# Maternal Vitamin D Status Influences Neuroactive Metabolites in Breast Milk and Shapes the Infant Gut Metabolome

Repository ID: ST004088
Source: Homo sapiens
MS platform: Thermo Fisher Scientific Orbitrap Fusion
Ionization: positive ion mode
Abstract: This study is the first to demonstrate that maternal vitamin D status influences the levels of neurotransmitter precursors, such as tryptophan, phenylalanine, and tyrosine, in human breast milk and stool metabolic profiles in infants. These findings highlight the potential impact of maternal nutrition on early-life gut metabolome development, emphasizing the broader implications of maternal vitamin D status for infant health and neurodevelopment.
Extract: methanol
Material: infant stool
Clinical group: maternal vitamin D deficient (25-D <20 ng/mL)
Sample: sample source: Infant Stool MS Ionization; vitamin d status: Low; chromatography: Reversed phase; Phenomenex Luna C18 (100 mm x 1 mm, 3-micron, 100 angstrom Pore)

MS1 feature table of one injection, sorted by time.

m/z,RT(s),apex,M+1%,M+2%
179.1159,105,3.3e4,-,-
241.0311,105,1.0e5,-,-
164.5310,105,9.9e4,-,-
193.0541,105,8.5e4,-,-
172.5198,105,5.4e4,-,-
192.5558,105,5.4e4,-,-
399.0806,105,5.0e4,-,-
293.0716,105,4.4e4,-,-
255.5612,105,3.8e4,-,-
383.1032,106,1.8e5,19,14
508.1174,106,9.6e4,28,-
321.5733,106,8.5e4,-,-
163.9778,106,6.4e4,-,-
201.0539,106,6.1e4,-,-
150.0774,106,5.2e4,-,-
309.1291,106,4.6e4,-,-
263.0611,106,4.6e4,-,-
248.1240,106,4.2e4,-,-
113.5317,106,2.9e4,-,-
280.9953,106,1.3e5,-,-
352.5830,106,6.1e4,-,-
323.1448,106,5.2e4,-,-
365.0858,106,5.2e4,-,-
490.3731,106,4.0e4,-,-
374.2395,106,4.0e4,-,-
279.0476,106,3.5e4,-,-
262.0392,106,3.3e4,-,-
143.0189,106,3.2e4,-,-
461.1543,106,3.1e4,-,-
453.0687,106,3.0e4,-,-
291.1298,106,2.9e4,-,-
247.1400,107,1.5e5,-,-
129.0659,107,1.1e5,-,-
283.0857,107,1.1e5,-,-
202.6232,107,9.7e4,-,-
177.1063,107,8.6e4,-,-
187.6235,107,8.1e4,-,-
178.6000,107,6.3e4,-,-
133.0738,107,5.7e4,-,-
524.0948,107,4.7e4,-,-
422.2493,107,3.2e4,-,-
148.0631,107,2.9e4,-,-
183.0501,108,1.2e5,-,-
344.5942,108,1.1e5,37,-
276.1553,108,7.1e4,-,-
407.0963,108,4.9e4,-,-
360.0044,108,3.6e4,-,-
411.6046,108,2.9e4,-,-
170.0924,108,2.8e4,-,-
136.0869,108,1.1e5,-,-
273.0750,108,8.2e4,-,-
349.0910,108,7.6e4,-,-
438.1713,108,7.4e4,-,-
238.0921,108,6.8e4,-,-
371.3007,108,5.5e4,-,-
190.1267,108,5.1e4,-,-
353.1554,108,5.1e4,-,-
193.0632,108,4.2e4,-,-
215.1390,108,4.0e4,-,-
551.2301,108,3.6e4,-,-
346.1342,108,2.9e4,-,-
262.5514,109,1.1e5,-,-
160.1332,109,1.0e5,-,-
245.0801,109,9.4e4,-,-
134.0811,109,8.2e4,-,-
201.0540,109,8.0e4,-,-
379.1014,109,7.2e4,-,-
208.0303,109,6.7e4,-,-
383.1157,109,4.6e4,-,-
251.0365,109,4.3e4,-,-
305.1011,109,4.0e4,-,-
181.1077,109,3.5e4,-,-
292.1138,109,3.3e4,-,-
291.0836,109,3.2e4,-,-
380.1071,109,1.4e5,26,-
231.0645,109,7.7e4,-,-
155.0945,109,7.0e4,-,-
141.0659,109,6.6e4,-,-
294.0031,109,4.6e4,-,-
498.2300,109,3.6e4,-,-
168.0491,109,3.3e4,-,-
377.1222,109,3.3e4,-,-
258.1448,110,1.5e5,17,-
215.0696,110,1.4e5,-,-
414.0451,110,1.2e5,-,-
328.1236,110,1.1e5,-,-
207.1052,110,6.8e4,-,-
418.1552,110,6.8e4,-,-
330.1393,110,6.3e4,-,-
265.1159,110,5.8e4,-,-
429.1532,110,5.1e4,-,-
150.0760,110,4.5e4,-,-
490.1759,110,4.4e4,-,-
298.5635,110,4.0e4,-,-
261.0469,110,4.0e4,-,-
361.1339,110,3.8e4,-,-
442.6141,110,3.5e4,-,-
259.0594,110,3.4e4,-,-
283.0949,110,3.2e4,-,-
407.1327,110,2.8e4,-,-
